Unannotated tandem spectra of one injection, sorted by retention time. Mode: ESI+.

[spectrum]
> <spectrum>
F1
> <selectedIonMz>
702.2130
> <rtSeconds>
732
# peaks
(184.073,6894)
(223.066,4721)
(225.045,3103)
(299.063,3725)
(355.067,5454)
(356.074,3059)
(359.027,3303)
(371.103,9999)
(429.083,4123)
(445.120,4411)

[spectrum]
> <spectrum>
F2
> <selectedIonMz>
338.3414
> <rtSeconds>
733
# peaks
(83.086,2807)
(110.098,1548)
(113.062,1387)
(179.066,1548)
(183.024,1420)
(234.209,1806)
(293.865,1484)
(317.186,1742)
(336.131,1612)
(338.344,9999)

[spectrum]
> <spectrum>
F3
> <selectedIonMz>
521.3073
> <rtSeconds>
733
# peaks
(123.043,809)
(174.148,1011)
(195.977,787)
(204.019,899)
(205.002,899)
(223.067,764)
(264.122,764)
(464.783,989)
(495.143,1056)
(521.309,9999)

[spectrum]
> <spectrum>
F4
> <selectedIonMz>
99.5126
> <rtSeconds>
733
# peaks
(78.917,252)
(78.999,1455)
(79.997,329)
(83.991,266)
(84.949,210)
(88.004,7338)
(89.004,1183)
(97.010,9999)
(97.100,224)
(98.008,2281)

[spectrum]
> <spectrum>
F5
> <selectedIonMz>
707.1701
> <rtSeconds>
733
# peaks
(184.074,3545)
(223.058,1286)
(266.998,1682)
(357.072,851)
(371.099,1064)
(372.105,1975)
(373.104,922)
(430.093,821)
(579.987,1510)
(707.172,9999)

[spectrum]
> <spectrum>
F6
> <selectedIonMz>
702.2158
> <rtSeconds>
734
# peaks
(184.074,4733)
(223.066,3994)
(225.045,3366)
(285.011,2883)
(299.069,3493)
(355.071,5571)
(371.102,9999)
(372.102,3205)
(429.090,3286)
(445.120,5151)

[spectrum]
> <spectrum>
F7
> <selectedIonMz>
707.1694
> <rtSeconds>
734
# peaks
(184.076,515)
(223.064,496)
(224.066,541)
(225.043,626)
(355.076,551)
(371.103,558)
(372.102,579)
(373.100,1147)
(431.088,480)
(707.168,9999)

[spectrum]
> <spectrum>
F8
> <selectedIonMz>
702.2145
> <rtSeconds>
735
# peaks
(223.064,4978)
(225.043,6425)
(285.009,4631)
(299.062,7260)
(355.073,7533)
(359.030,4912)
(371.103,9999)
(372.102,4804)
(429.093,4087)
(445.124,4521)

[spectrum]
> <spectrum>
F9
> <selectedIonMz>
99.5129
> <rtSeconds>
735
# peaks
(79.000,1194)
(83.996,211)
(88.006,5375)
(89.003,1897)
(97.010,9999)

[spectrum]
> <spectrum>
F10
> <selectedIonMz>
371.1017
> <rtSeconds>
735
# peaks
(83.087,2934)
(91.057,3696)
(123.121,2282)
(184.072,2210)
(268.977,2319)
(285.011,6484)
(355.073,9999)
(356.067,2319)
(369.436,3332)
(371.102,2428)

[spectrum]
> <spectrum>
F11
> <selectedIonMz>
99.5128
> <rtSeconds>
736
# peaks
(78.999,1246)
(83.999,475)
(88.005,4099)
(97.010,9999)
(97.951,442)
(98.009,1573)

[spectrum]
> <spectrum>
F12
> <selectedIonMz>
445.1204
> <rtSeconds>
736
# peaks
(147.065,3811)
(149.044,2593)
(167.056,2727)
(184.069,1393)
(207.032,1219)
(223.067,1450)
(359.033,9999)
(360.032,5185)
(429.087,2785)
(430.085,2727)

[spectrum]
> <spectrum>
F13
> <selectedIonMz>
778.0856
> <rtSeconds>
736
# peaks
(125.000,1445)
(184.075,8666)
(273.188,1529)
(285.011,1784)
(317.943,1289)
(371.098,1402)
(693.992,9999)
(695.003,1332)
(736.033,3457)
(778.090,2224)

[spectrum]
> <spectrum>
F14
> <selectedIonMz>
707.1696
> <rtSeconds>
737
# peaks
(184.073,621)
(223.063,574)
(225.046,589)
(300.066,516)
(357.071,606)
(371.102,853)
(373.099,1003)
(374.100,563)
(431.089,572)
(707.170,9999)

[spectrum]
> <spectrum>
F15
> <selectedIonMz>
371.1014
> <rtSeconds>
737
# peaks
(223.068,2401)
(225.046,2258)
(265.022,2903)
(266.995,2079)
(268.002,2976)
(285.012,4087)
(299.060,4443)
(355.072,9999)
(356.086,3083)
(357.066,2401)

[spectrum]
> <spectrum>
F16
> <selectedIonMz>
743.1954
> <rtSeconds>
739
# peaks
(150.048,1564)
(184.074,9999)
(239.095,1982)
(299.060,8612)
(305.921,1476)
(359.029,1695)
(417.042,1520)
(430.093,1960)
(503.126,1850)
(741.439,3789)

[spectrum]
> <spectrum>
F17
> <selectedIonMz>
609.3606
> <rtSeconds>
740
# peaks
(80.945,476)
(83.082,540)
(97.098,476)
(119.084,463)
(184.073,785)
(252.987,489)
(262.243,592)
(374.100,695)
(384.748,669)
(609.361,9999)

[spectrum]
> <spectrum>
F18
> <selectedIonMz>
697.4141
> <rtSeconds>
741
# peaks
(153.003,4217)
(186.084,3921)
(191.903,4020)
(225.047,9999)
(266.998,7944)
(271.117,5296)
(281.051,5589)
(296.943,5194)
(335.231,4020)
(355.078,6865)

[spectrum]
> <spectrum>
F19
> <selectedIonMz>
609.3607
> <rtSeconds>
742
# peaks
(119.086,516)
(124.081,645)
(143.103,555)
(191.049,748)
(237.117,542)
(287.148,529)
(329.159,542)
(434.751,529)
(505.676,581)
(609.362,9999)

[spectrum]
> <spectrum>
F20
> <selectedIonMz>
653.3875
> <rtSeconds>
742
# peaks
(213.114,933)
(243.044,793)
(255.169,833)
(264.272,1012)
(325.299,793)
(342.017,833)
(360.695,873)
(389.748,793)
(403.204,1031)
(653.384,9999)

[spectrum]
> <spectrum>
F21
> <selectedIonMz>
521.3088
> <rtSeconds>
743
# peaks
(80.949,826)
(110.104,786)
(162.996,887)
(183.064,786)
(225.042,1069)
(263.161,968)
(287.114,826)
(299.053,867)
(505.468,948)
(521.310,9999)

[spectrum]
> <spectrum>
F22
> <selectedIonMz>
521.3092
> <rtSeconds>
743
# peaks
(82.943,610)
(149.047,772)
(181.134,867)
(223.066,1260)
(299.062,555)
(347.124,583)
(363.893,583)
(518.443,772)
(519.369,691)
(521.305,9999)

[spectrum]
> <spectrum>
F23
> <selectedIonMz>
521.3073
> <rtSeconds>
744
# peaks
(122.019,688)
(176.988,745)
(184.080,831)
(190.904,673)
(225.047,702)
(226.041,716)
(299.059,1376)
(313.120,960)
(519.580,888)
(521.310,9999)

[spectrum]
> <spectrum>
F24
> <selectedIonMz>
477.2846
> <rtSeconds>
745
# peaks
(121.010,648)
(122.976,823)
(159.985,701)
(178.908,928)
(190.904,998)
(307.111,1173)
(363.183,771)
(401.321,771)
(475.388,1576)
(477.282,9999)

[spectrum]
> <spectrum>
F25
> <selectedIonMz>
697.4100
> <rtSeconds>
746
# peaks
(122.939,1838)
(166.065,1396)
(184.067,2169)
(243.040,1544)
(249.138,1507)
(268.984,1617)
(298.813,1948)
(375.154,1360)
(418.715,1507)
(697.408,9999)

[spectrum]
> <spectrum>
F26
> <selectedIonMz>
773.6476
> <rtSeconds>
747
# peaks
(125.002,1562)
(184.074,9999)
(185.082,498)
(243.945,719)
(299.076,705)
(371.095,657)
(561.984,539)
(693.988,5034)
(736.037,1224)
(773.638,954)

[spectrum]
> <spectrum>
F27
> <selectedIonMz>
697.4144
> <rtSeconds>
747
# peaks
(157.095,892)
(184.071,4301)
(199.096,938)
(214.003,1075)
(223.060,961)
(267.034,984)
(285.012,938)
(391.730,961)
(642.327,892)
(697.413,9999)

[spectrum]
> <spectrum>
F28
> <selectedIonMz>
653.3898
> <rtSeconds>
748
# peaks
(83.085,598)
(133.973,652)
(143.000,598)
(154.184,691)
(174.037,545)
(190.900,1024)
(200.975,545)
(274.910,612)
(290.786,585)
(653.384,9999)

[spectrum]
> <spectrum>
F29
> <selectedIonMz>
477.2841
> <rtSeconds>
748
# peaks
(211.986,1243)
(285.828,1348)
(307.108,1243)
(324.186,1424)
(335.091,1140)
(362.191,1218)
(363.170,1399)
(419.235,1399)
(475.400,1373)
(477.285,9999)

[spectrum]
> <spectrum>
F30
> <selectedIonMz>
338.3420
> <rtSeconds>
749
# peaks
(80.058,2563)
(91.028,1999)
(115.096,1897)
(135.114,2256)
(151.083,2768)
(152.145,1948)
(241.116,2051)
(321.281,2051)
(321.307,2153)
(338.346,9999)

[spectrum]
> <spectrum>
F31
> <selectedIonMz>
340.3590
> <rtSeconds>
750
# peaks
(83.085,529)
(97.105,529)
(98.106,503)
(99.042,595)
(130.106,503)
(147.122,503)
(156.136,648)
(157.031,622)
(338.346,1150)
(340.361,9999)

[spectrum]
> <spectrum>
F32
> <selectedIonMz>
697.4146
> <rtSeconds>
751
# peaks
(99.080,688)
(123.040,873)
(151.074,818)
(153.097,873)
(184.069,1505)
(203.998,706)
(216.105,669)
(258.135,688)
(293.138,743)
(697.409,9999)

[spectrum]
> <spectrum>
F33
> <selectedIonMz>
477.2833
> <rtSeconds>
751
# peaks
(137.006,853)
(171.016,1070)
(189.079,908)
(223.119,1252)
(257.129,835)
(278.042,908)
(304.849,925)
(307.094,853)
(365.178,980)
(477.284,9999)

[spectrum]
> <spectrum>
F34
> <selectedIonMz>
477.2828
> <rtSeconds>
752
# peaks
(137.057,549)
(171.013,474)
(186.996,624)
(197.091,463)
(251.047,484)
(294.145,463)
(363.175,463)
(365.170,1367)
(475.402,818)
(477.280,9999)

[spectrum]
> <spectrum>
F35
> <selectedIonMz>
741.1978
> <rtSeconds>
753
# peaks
(149.046,2968)
(167.056,1774)
(184.072,5981)
(239.093,2041)
(281.052,2741)
(299.062,9999)
(300.065,3484)
(344.980,1999)
(359.026,1505)
(503.106,2103)

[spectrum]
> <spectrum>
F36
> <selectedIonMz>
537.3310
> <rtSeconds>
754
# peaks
(253.043,3447)
(254.046,1391)
(282.278,1511)
(309.101,9999)
(310.109,1765)
(365.167,6669)
(421.232,3921)
(422.231,1578)
(477.298,6840)
(478.304,1240)

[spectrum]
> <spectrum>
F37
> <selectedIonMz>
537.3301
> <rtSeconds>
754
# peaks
(253.042,8149)
(309.106,9647)
(365.168,6825)
(366.174,1886)
(421.231,9999)
(477.292,8344)
(478.298,5937)
(495.316,1521)
(499.277,3393)
(537.334,3381)

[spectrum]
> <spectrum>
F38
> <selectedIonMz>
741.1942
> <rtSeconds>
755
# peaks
(149.045,3054)
(184.072,4299)
(225.046,2744)
(239.093,2763)
(281.053,3191)
(299.061,9999)
(300.065,2839)
(359.033,2257)
(415.039,1828)
(503.112,3637)

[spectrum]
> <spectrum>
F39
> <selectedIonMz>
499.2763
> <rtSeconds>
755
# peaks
(116.082,1341)
(183.109,1129)
(183.138,1129)
(325.160,1317)
(360.206,1035)
(423.170,988)
(427.731,988)
(491.318,965)
(497.279,1365)
(499.273,9999)

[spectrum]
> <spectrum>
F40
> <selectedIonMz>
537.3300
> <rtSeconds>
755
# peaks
(253.044,9999)
(309.107,7914)
(310.111,1400)
(327.112,1157)
(365.170,8705)
(421.234,7187)
(422.235,2697)
(477.293,9477)
(478.298,2071)
(499.277,2221)

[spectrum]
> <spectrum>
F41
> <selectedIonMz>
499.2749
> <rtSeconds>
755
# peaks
(80.948,1622)
(137.059,2252)
(137.094,1357)
(165.095,1357)
(193.082,1324)
(195.079,1324)
(225.043,1258)
(255.113,1258)
(453.385,1324)
(499.270,9999)

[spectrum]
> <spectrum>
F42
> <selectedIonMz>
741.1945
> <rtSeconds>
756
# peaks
(123.085,1940)
(184.075,5864)
(221.089,1825)
(225.040,2632)
(239.095,5009)
(299.062,9999)
(300.072,2885)
(359.029,4226)
(429.093,3396)
(503.114,4572)

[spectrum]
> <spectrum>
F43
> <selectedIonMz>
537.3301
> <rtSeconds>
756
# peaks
(253.043,7680)
(309.105,4531)
(365.163,7099)
(366.175,1593)
(421.228,5346)
(422.235,3415)
(477.294,9999)
(478.303,1947)
(499.279,2512)
(537.337,5541)

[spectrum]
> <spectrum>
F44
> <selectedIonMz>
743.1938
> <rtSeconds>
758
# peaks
(124.999,1810)
(167.056,2585)
(184.073,9999)
(225.041,1827)
(239.100,1759)
(299.061,5722)
(355.067,1621)
(429.087,1880)
(430.096,2103)
(741.433,3430)

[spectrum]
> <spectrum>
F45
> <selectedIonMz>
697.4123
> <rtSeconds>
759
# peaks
(184.071,964)
(190.904,1039)
(199.050,668)
(254.103,771)
(256.915,668)
(262.259,698)
(299.057,682)
(331.749,712)
(523.687,742)
(697.414,9999)

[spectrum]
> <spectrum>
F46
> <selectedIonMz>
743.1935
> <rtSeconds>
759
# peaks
(149.046,2490)
(167.057,1709)
(184.073,9999)
(281.052,1538)
(299.063,4138)
(300.065,2258)
(355.078,1562)
(359.028,1831)
(503.104,1709)
(741.439,1831)

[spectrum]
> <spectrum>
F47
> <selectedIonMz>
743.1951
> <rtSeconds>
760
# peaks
(167.057,2790)
(184.074,9999)
(283.029,1494)
(299.062,7406)
(300.060,2031)
(326.968,2097)
(359.028,1743)
(503.106,2018)
(504.111,1520)
(741.432,2790)

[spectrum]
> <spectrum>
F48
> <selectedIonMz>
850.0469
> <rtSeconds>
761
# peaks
(184.071,621)
(190.903,223)
(227.926,226)
(245.938,271)
(299.928,280)
(355.069,240)
(675.972,457)
(807.998,9999)
(809.009,1684)
(850.045,1701)

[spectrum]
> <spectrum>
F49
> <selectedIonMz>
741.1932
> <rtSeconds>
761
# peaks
(167.057,3361)
(221.087,2413)
(240.092,2176)
(281.053,4697)
(299.063,9999)
(300.066,2457)
(301.065,2673)
(355.069,2263)
(429.096,2112)
(503.112,5497)

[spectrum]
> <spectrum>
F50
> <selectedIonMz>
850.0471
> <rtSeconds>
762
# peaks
(184.074,964)
(285.009,334)
(299.924,303)
(319.936,448)
(371.103,311)
(675.982,579)
(807.999,9999)
(809.006,1748)
(810.009,521)
(850.049,2035)

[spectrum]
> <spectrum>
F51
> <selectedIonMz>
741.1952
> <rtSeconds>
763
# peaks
(149.044,3266)
(167.055,2272)
(184.072,1841)
(207.033,1559)
(299.062,9999)
(300.066,3349)
(359.033,3200)
(429.096,1974)
(503.115,3830)
(505.106,1625)

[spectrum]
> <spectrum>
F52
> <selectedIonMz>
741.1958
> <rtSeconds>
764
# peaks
(167.054,1999)
(184.076,1999)
(225.043,2729)
(239.100,1815)
(299.065,9999)
(300.069,1543)
(341.022,1728)
(359.029,2654)
(429.093,1839)
(503.111,1741)

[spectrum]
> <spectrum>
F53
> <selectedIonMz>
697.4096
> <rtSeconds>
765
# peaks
(123.078,661)
(131.086,710)
(133.063,645)
(184.071,936)
(190.903,661)
(227.120,710)
(250.793,726)
(267.002,936)
(317.823,710)
(697.417,9999)

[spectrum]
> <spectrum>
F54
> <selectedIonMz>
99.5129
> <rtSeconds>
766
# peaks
(78.999,1089)
(79.997,579)
(83.089,340)
(84.995,479)
(88.005,4594)
(89.003,1798)
(90.002,410)
(91.000,449)
(97.010,9999)
(98.006,1817)

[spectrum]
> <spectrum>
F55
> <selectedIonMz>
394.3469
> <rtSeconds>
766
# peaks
(134.097,658)
(181.125,345)
(184.074,924)
(236.233,360)
(239.114,376)
(250.160,462)
(251.167,407)
(322.253,1520)
(383.102,454)
(394.346,9999)

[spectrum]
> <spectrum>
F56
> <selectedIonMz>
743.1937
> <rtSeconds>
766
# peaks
(167.058,2724)
(184.075,8232)
(225.048,3340)
(239.095,2491)
(299.065,9999)
(344.978,3393)
(359.027,2418)
(429.078,2455)
(503.107,5341)
(741.440,4909)

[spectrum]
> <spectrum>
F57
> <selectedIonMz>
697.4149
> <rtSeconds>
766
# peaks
(107.085,1338)
(190.909,958)
(191.902,798)
(193.087,818)
(251.006,798)
(255.170,1018)
(441.176,1018)
(493.269,839)
(669.946,798)
(697.416,9999)

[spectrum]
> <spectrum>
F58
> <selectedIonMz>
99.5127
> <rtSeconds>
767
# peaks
(79.996,444)
(88.005,5375)
(89.002,511)
(91.010,400)
(92.949,400)
(97.010,9999)
(98.006,1400)

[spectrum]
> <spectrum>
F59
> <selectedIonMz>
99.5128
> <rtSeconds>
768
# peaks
(78.999,486)
(79.997,1069)
(83.996,875)
(88.005,5790)
(89.003,4499)
(92.952,292)
(94.000,555)
(97.010,9999)
(98.008,3847)

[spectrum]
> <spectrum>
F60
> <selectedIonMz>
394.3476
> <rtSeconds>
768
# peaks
(125.000,578)
(134.097,2181)
(152.937,480)
(184.075,1908)
(208.090,480)
(250.153,698)
(322.253,1755)
(323.262,1527)
(380.314,469)
(394.349,9999)

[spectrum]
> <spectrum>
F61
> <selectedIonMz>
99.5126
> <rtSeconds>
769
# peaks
(78.999,1494)
(83.085,434)
(88.005,4892)
(89.002,1578)
(93.998,458)
(97.010,9999)
(98.008,4047)

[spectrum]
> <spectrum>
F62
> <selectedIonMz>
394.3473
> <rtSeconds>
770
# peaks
(109.101,1423)
(125.000,1898)
(184.073,2272)
(194.967,1999)
(262.252,1492)
(322.256,2507)
(323.244,1831)
(335.101,1457)
(373.954,1694)
(394.348,9999)

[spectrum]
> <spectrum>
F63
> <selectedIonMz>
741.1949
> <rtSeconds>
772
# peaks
(149.045,1943)
(167.057,1656)
(225.042,1892)
(239.096,1816)
(299.061,9999)
(355.071,1450)
(359.030,2295)
(429.091,1850)
(503.109,3418)
(504.113,1992)

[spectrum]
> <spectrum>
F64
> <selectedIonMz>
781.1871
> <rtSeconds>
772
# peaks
(149.046,663)
(184.074,9999)
(225.045,677)
(299.066,1099)
(371.104,1123)
(372.106,1103)
(693.994,3774)
(694.981,779)
(736.050,1254)
(781.186,4143)

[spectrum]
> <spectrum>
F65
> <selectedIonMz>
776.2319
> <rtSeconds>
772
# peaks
(184.074,6401)
(223.067,1636)
(225.043,2636)
(281.053,1747)
(285.015,3049)
(299.061,3672)
(355.069,1826)
(371.101,3672)
(693.994,9999)
(736.038,1597)

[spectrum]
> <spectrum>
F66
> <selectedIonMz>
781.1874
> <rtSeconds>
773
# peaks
(184.074,9999)
(225.044,960)
(299.064,1117)
(355.073,1428)
(356.070,1221)
(371.103,2707)
(372.100,1069)
(693.993,4174)
(736.042,1122)
(781.190,9926)

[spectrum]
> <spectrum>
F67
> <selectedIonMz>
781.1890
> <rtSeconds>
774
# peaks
(184.074,9228)
(223.065,1675)
(224.065,1380)
(299.060,1485)
(355.070,1570)
(357.064,1490)
(372.099,2168)
(373.096,1535)
(693.989,5810)
(781.187,9999)

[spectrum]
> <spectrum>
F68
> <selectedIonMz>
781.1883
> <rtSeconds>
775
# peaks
(184.073,3496)
(299.062,1135)
(357.069,1209)
(371.103,1267)
(372.101,1669)
(373.100,964)
(693.994,2946)
(694.995,936)
(736.044,1068)
(781.188,9999)

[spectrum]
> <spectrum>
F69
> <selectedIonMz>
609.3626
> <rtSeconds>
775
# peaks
(80.949,402)
(87.046,411)
(121.065,431)
(165.071,431)
(207.026,469)
(223.073,411)
(223.934,440)
(303.024,411)
(398.727,450)
(609.361,9999)

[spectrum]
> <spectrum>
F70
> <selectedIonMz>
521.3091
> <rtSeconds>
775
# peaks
(80.950,514)
(91.057,918)
(149.045,532)
(223.059,826)
(225.043,946)
(299.063,1377)
(300.066,615)
(418.039,716)
(519.417,523)
(521.309,9999)

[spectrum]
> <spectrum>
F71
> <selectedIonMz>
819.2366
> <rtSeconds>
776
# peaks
(124.998,1844)
(184.074,9999)
(185.075,1857)
(223.066,1909)
(225.040,2428)
(285.011,1780)
(299.060,6752)
(355.069,5703)
(359.030,2065)
(371.103,2247)

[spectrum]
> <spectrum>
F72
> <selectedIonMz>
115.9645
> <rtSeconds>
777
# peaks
(92.949,3117)
(115.965,9999)

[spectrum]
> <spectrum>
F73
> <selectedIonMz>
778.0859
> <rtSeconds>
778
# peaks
(184.075,1701)
(299.060,608)
(355.071,577)
(371.103,1169)
(445.115,649)
(693.996,9999)
(694.995,1272)
(736.043,2788)
(737.044,746)
(778.077,1127)

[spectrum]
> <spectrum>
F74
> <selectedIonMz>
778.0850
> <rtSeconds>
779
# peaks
(184.075,2452)
(245.934,609)
(355.072,1001)
(371.099,797)
(561.978,1454)
(693.988,9999)
(694.999,1474)
(736.034,3676)
(737.044,829)
(778.081,1226)

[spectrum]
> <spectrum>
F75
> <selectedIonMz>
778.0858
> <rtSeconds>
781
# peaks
(184.075,3308)
(297.933,690)
(371.102,496)
(429.954,437)
(693.990,9999)
(695.001,1584)
(736.038,3274)
(737.044,544)
(774.604,525)
(778.093,1394)

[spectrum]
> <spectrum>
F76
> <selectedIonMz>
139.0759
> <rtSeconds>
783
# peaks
(80.947,1140)
(139.075,9999)

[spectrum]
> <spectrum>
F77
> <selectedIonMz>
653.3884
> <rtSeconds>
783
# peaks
(147.118,469)
(168.103,469)
(326.685,437)
(347.187,655)
(377.127,633)
(404.202,731)
(562.539,721)
(609.661,437)
(650.436,469)
(653.390,9999)

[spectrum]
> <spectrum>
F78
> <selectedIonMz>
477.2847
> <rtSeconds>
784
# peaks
(137.003,835)
(153.006,731)
(205.011,817)
(251.051,1078)
(287.109,765)
(293.140,765)
(475.289,852)
(475.400,1113)
(475.470,852)
(477.284,9999)

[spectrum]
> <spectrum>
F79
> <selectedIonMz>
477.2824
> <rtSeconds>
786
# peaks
(119.074,637)
(137.008,914)
(140.071,1163)
(155.068,526)
(171.015,1025)
(197.199,582)
(237.151,596)
(363.172,734)
(421.062,623)
(477.286,9999)

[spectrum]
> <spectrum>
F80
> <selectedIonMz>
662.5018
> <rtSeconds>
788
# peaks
(123.082,401)
(136.062,9999)
(181.120,355)
(192.905,455)
(277.186,346)
(329.159,346)
(371.173,382)
(429.109,474)
(591.367,355)
(662.506,5200)

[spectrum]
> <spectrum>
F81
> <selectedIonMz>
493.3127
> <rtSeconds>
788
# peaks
(75.044,701)
(97.064,738)
(101.062,682)
(152.151,757)
(157.031,720)
(163.911,701)
(405.371,663)
(478.499,682)
(489.808,1326)
(493.317,9999)

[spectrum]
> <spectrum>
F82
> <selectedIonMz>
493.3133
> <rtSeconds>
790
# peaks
(113.099,769)
(125.128,879)
(132.990,806)
(281.297,879)
(321.089,769)
(460.041,879)
(490.363,842)
(490.407,1135)
(491.441,1025)
(493.314,9999)

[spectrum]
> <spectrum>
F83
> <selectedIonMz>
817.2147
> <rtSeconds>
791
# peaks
(167.054,922)
(184.074,9999)
(185.080,1182)
(239.100,1304)
(285.011,897)
(299.065,1691)
(355.069,2790)
(729.969,1005)
(813.677,1825)
(814.709,515)

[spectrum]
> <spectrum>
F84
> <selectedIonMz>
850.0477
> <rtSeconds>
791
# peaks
(184.072,424)
(227.927,395)
(236.961,342)
(245.940,583)
(299.925,412)
(371.099,403)
(675.981,441)
(808.002,9999)
(809.009,1666)
(850.046,1125)

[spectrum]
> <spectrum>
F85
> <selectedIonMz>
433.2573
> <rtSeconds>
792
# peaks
(95.083,1493)
(118.998,1828)
(184.074,2536)
(209.025,2052)
(243.102,1306)
(257.751,1418)
(259.148,1418)
(269.075,1380)
(359.174,1306)
(433.257,9999)

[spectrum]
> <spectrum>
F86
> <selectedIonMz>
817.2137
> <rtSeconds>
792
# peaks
(184.074,9999)
(185.078,1604)
(239.098,1000)
(285.008,732)
(299.060,1158)
(355.072,2968)
(356.066,994)
(813.623,872)
(813.693,1128)
(814.688,1317)

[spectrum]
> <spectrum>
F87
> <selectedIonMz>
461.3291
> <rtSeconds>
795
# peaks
(99.084,2337)
(193.016,3506)
(194.016,2510)
(209.012,9999)
(211.028,8959)
(212.030,2771)
(223.062,2986)
(225.042,4328)
(227.022,5107)
(461.326,9784)

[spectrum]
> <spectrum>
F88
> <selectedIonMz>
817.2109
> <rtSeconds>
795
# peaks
(184.073,9999)
(281.051,729)
(299.064,2195)
(300.064,1362)
(355.074,1919)
(373.083,685)
(729.964,902)
(813.627,627)
(813.683,698)
(814.674,870)

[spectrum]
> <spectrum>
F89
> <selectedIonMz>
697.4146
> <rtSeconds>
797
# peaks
(171.019,632)
(197.075,632)
(208.908,1069)
(225.040,1340)
(291.217,644)
(347.835,567)
(360.025,541)
(405.204,580)
(679.880,657)
(697.410,9999)

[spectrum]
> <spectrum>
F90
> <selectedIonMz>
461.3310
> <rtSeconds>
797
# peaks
(190.998,2406)
(194.020,1711)
(209.011,1952)
(210.018,2165)
(210.987,1550)
(211.031,3342)
(225.041,4892)
(226.042,2219)
(227.024,6738)
(461.334,9999)

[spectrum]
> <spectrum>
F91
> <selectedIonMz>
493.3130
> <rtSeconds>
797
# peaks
(99.080,1356)
(171.019,1306)
(207.096,1231)
(260.995,1130)
(381.804,1557)
(420.230,1356)
(446.388,1181)
(451.222,1055)
(491.280,2085)
(493.315,9999)

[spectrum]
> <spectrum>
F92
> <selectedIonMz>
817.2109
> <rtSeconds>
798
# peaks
(184.075,9999)
(185.074,903)
(239.093,1172)
(281.055,1107)
(285.010,881)
(299.060,1792)
(355.074,3532)
(359.032,1012)
(729.968,1581)
(813.683,1886)

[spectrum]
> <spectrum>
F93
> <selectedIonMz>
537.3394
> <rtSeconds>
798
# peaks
(161.083,1938)
(169.085,1938)
(223.064,2654)
(230.112,1769)
(251.051,1565)
(282.270,2448)
(303.059,1632)
(535.259,2347)
(535.309,1666)
(537.334,9999)

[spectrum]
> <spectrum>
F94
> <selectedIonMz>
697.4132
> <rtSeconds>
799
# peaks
(99.048,748)
(170.092,798)
(190.903,920)
(199.063,577)
(211.029,1202)
(230.004,540)
(314.921,540)
(316.816,540)
(453.052,663)
(697.412,9999)

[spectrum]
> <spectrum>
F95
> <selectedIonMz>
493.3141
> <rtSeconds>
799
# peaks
(101.058,975)
(115.076,1171)
(182.993,1000)
(187.056,1122)
(190.903,1634)
(247.125,951)
(267.809,1146)
(285.811,927)
(391.208,903)
(493.318,9999)

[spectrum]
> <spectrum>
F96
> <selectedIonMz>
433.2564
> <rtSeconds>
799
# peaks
(81.069,1238)
(85.106,1206)
(117.036,1269)
(121.102,1428)
(128.024,1428)
(184.073,1682)
(211.096,1174)
(398.247,1333)
(431.263,1206)
(433.258,9999)

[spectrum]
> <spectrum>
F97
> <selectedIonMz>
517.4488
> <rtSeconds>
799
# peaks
(80.948,2685)
(121.012,5507)
(149.044,2778)
(190.905,4260)
(224.117,2453)
(225.044,9813)
(299.065,3889)
(415.032,2871)
(475.405,4121)
(515.370,9999)

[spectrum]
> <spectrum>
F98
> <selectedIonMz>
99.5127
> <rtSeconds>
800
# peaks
(79.000,2198)
(88.006,4699)
(89.002,2198)
(97.010,9999)
(98.007,2517)

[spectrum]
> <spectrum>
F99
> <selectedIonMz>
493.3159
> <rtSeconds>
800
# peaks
(97.067,863)
(123.076,758)
(267.264,969)
(275.799,779)
(381.176,905)
(424.050,969)
(450.016,884)
(475.457,1158)
(489.798,863)
(493.314,9999)

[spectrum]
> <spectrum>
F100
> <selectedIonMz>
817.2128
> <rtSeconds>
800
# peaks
(184.074,9999)
(239.094,839)
(281.053,633)
(299.060,2888)
(300.061,782)
(355.074,3676)
(356.072,1174)
(357.067,751)
(359.023,696)
(813.680,1155)

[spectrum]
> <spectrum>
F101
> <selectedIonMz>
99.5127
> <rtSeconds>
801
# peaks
(78.999,574)
(88.005,5346)
(89.002,495)
(97.010,9999)
(98.009,2359)

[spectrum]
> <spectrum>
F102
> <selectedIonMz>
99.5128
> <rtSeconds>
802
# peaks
(80.941,414)
(88.005,4279)
(89.003,967)
(93.003,610)
(97.010,9999)
(98.008,2140)

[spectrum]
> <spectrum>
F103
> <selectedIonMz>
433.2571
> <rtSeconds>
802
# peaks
(137.060,942)
(137.131,873)
(152.086,989)
(165.019,873)
(167.067,1011)
(195.001,1058)
(197.017,1149)
(303.109,1310)
(409.294,1356)
(433.260,9999)

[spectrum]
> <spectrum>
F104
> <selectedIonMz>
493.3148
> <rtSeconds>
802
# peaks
(80.947,987)
(102.065,823)
(167.053,782)
(167.173,823)
(216.795,947)
(233.188,926)
(271.116,843)
(283.107,823)
(305.206,947)
(493.308,9999)

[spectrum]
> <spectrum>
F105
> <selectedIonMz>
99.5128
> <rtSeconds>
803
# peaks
(78.998,1514)
(80.934,563)
(88.005,5986)
(89.002,3064)
(97.009,9999)
(98.004,1514)

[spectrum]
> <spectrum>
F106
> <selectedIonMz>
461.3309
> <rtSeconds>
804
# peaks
(193.018,2278)
(207.034,2358)
(209.015,2196)
(211.029,4555)
(212.030,1214)
(213.030,1121)
(225.045,4126)
(227.025,3017)
(228.034,948)
(461.330,9999)

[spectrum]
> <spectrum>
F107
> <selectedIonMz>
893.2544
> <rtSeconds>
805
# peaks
(167.057,3554)
(239.096,2805)
(267.007,2571)
(285.017,3725)
(299.060,3491)
(355.073,9999)
(356.068,3361)
(359.025,4240)
(371.100,4646)
(445.120,2868)

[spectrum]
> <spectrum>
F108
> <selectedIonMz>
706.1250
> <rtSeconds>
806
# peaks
(117.098,1279)
(145.106,1374)
(184.074,3625)
(190.905,1564)
(197.076,1564)
(241.946,1754)
(315.944,1256)
(579.978,9999)
(664.072,1872)
(706.132,1634)

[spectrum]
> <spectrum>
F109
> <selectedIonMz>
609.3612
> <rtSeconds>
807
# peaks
(109.078,257)
(177.109,388)
(199.058,281)
(310.307,407)
(324.291,378)
(463.806,257)
(545.999,310)
(606.586,281)
(607.572,276)
(609.361,9999)

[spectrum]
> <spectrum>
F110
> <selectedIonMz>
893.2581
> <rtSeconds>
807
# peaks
(223.065,4765)
(225.044,4921)
(281.051,4326)
(299.061,7070)
(355.069,9999)
(356.070,5000)
(357.068,5414)
(359.027,4921)
(371.098,5078)
(445.119,5517)

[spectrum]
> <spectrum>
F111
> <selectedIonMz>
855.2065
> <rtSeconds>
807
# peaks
(223.064,3239)
(268.979,2900)
(285.003,3606)
(355.073,5043)
(356.071,4619)
(359.026,3183)
(371.100,3183)
(373.094,3352)
(809.001,8339)
(855.202,9999)

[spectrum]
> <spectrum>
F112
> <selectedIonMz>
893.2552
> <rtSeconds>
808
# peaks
(149.045,5126)
(225.039,3271)
(285.011,3999)
(299.067,5673)
(300.066,2472)
(355.073,9999)
(356.069,5883)
(359.029,3171)
(371.099,3357)
(445.117,2442)

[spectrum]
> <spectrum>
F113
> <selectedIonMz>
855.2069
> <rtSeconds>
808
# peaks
(299.068,4543)
(355.069,5219)
(356.068,3108)
(357.074,3152)
(371.103,7563)
(372.103,3391)
(447.120,3325)
(809.009,6977)
(810.004,3479)
(855.209,9999)

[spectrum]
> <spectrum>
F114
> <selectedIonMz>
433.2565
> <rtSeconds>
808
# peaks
(101.031,1122)
(146.075,1396)
(164.988,1022)
(184.073,2668)
(197.090,997)
(271.019,1072)
(357.159,1372)
(386.807,997)
(431.246,1471)
(433.258,9999)

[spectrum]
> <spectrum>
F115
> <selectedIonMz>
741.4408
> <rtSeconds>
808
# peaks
(91.060,942)
(141.094,769)
(184.071,1680)
(190.901,879)
(197.140,754)
(223.094,1146)
(271.114,785)
(356.076,926)
(373.807,895)
(741.442,9999)

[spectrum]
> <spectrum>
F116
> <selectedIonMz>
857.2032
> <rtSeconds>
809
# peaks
(227.042,1157)
(281.051,1659)
(299.059,1218)
(355.069,2116)
(356.067,1172)
(358.070,1339)
(372.094,2724)
(373.104,1218)
(855.208,9528)
(857.206,9999)

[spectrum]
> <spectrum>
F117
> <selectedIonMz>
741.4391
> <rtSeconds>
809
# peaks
(184.074,2683)
(211.037,1463)
(215.042,1219)
(269.142,1572)
(299.067,1950)
(321.244,1246)
(401.987,1273)
(429.098,1437)
(697.284,1382)
(741.436,9999)

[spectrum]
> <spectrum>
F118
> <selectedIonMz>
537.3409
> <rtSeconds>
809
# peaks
(192.989,1599)
(282.279,4499)
(283.031,1517)
(283.281,1924)
(307.108,1708)
(318.793,1680)
(336.800,1572)
(363.182,1761)
(535.277,1734)
(537.335,9999)

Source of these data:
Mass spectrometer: maXis 4G
Study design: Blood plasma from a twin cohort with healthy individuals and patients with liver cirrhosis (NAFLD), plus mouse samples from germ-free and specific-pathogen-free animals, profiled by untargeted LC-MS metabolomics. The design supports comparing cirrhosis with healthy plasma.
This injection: run type: blank
Project: Nobel twin study blood plasma
